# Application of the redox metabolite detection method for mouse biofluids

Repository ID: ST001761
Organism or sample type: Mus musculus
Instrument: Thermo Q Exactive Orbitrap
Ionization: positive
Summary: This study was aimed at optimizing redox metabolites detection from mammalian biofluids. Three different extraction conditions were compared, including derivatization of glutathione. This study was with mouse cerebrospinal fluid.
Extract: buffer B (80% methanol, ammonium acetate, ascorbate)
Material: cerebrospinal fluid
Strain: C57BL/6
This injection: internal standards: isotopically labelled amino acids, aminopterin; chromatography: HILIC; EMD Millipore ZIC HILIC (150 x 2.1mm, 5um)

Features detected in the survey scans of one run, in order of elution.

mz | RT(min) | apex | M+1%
522.280 | 0.72 | 2.6e4 | -
312.228 | 0.72 | 2.2e4 | -
278.269 | 0.72 | 2.1e4 | -
337.296 | 0.74 | 3.5e4 | -
278.247 | 0.74 | 3.3e4 | -
314.147 | 0.74 | 2.5e4 | -
461.272 | 0.74 | 2.4e4 | -
165.113 | 0.77 | 2.7e4 | -
156.102 | 0.77 | 2.4e4 | -
125.096 | 0.77 | 2.2e4 | -
153.127 | 0.79 | 2.7e4 | -
127.112 | 0.79 | 2.6e4 | -
142.086 | 0.79 | 2.4e4 | -
289.273 | 0.79 | 2.3e4 | -
140.143 | 0.82 | 2.7e4 | -
178.131 | 0.82 | 2.6e4 | -
135.080 | 0.82 | 2.6e4 | -
362.369 | 0.82 | 2.2e4 | -
574.494 | 0.84 | 3.8e4 | -
958.875 | 0.84 | 3.0e4 | -
436.399 | 0.84 | 2.9e4 | -
89.107 | 0.84 | 2.8e4 | -
872.768 | 0.84 | 2.7e4 | -
172.097 | 0.84 | 2.7e4 | -
205.137 | 0.84 | 2.6e4 | -
535.265 | 0.84 | 2.4e4 | -
91.054 | 0.87 | 3.0e4 | -
225.196 | 0.87 | 2.8e4 | -
229.086 | 0.87 | 2.3e4 | -
417.040 | 0.89 | 3.3e4 | -
369.351 | 0.89 | 2.6e4 | -
293.195 | 0.92 | 2.5e4 | -
287.221 | 0.92 | 2.4e4 | -
294.122 | 0.94 | 2.8e4 | -
185.092 | 0.94 | 2.5e4 | -
901.802 | 0.97 | 5.7e4 | -
274.910 | 0.97 | 5.3e4 | -
780.705 | 0.97 | 3.3e4 | -
710.628 | 0.97 | 3.3e4 | -
220.177 | 0.97 | 3.1e4 | -
143.118 | 0.97 | 2.8e4 | -
188.130 | 0.97 | 2.8e4 | -
860.766 | 0.97 | 2.7e4 | -
144.065 | 0.97 | 2.7e4 | -
520.485 | 0.97 | 2.5e4 | -
148.060 | 0.97 | 2.5e4 | -
392.373 | 0.99 | 2.7e4 | -
658.509 | 0.99 | 2.7e4 | -
111.055 | 1.02 | 3.0e4 | -
139.075 | 1.02 | 2.8e4 | -
185.117 | 1.02 | 2.3e4 | -
173.119 | 1.04 | 4.1e4 | -
612.181 | 1.04 | 3.4e4 | -
517.388 | 1.04 | 3.1e4 | -
685.202 | 1.04 | 3.0e4 | -
240.142 | 1.04 | 2.7e4 | -
934.873 | 1.04 | 2.6e4 | -
872.768 | 1.04 | 2.6e4 | -
306.300 | 1.04 | 2.3e4 | -
444.308 | 1.07 | 5.0e4 | -
317.149 | 1.07 | 3.0e4 | -
516.389 | 1.07 | 2.8e4 | -
428.336 | 1.07 | 2.7e4 | -
203.143 | 1.07 | 2.7e4 | -
540.447 | 1.07 | 2.6e4 | -
417.377 | 1.07 | 2.4e4 | -
411.179 | 1.07 | 2.4e4 | -
154.086 | 1.07 | 2.4e4 | -
898.783 | 1.07 | 2.3e4 | -
170.093 | 1.07 | 2.0e4 | -
322.910 | 1.09 | 3.0e4 | -
285.200 | 1.09 | 2.8e4 | -
713.646 | 1.12 | 3.0e4 | -
159.100 | 1.14 | 3.3e4 | -
91.054 | 1.14 | 2.9e4 | -
170.154 | 1.14 | 2.3e4 | -
250.891 | 1.17 | 2.6e4 | -
211.169 | 1.17 | 2.4e4 | -
436.304 | 1.20 | 3.6e4 | -
445.119 | 1.20 | 3.0e4 | -
241.154 | 1.20 | 2.9e4 | -
364.136 | 1.20 | 2.8e4 | -
445.332 | 1.20 | 2.7e4 | -
185.153 | 1.20 | 2.6e4 | -
154.990 | 1.20 | 2.6e4 | -
128.071 | 1.20 | 1.9e4 | -
118.068 | 1.22 | 2.8e4 | -
178.131 | 1.22 | 2.5e4 | -
121.040 | 1.25 | 3.2e4 | -
358.201 | 1.27 | 4.7e4 | -
127.123 | 1.27 | 3.8e4 | -
665.465 | 1.27 | 3.5e4 | -
220.182 | 1.27 | 3.1e4 | -
278.268 | 1.27 | 2.8e4 | -
926.812 | 1.30 | 3.3e4 | -
235.180 | 1.30 | 3.1e4 | -
535.265 | 1.30 | 2.1e4 | -
473.342 | 1.32 | 3.5e4 | -
225.196 | 1.32 | 3.0e4 | -
221.074 | 1.32 | 2.2e4 | -
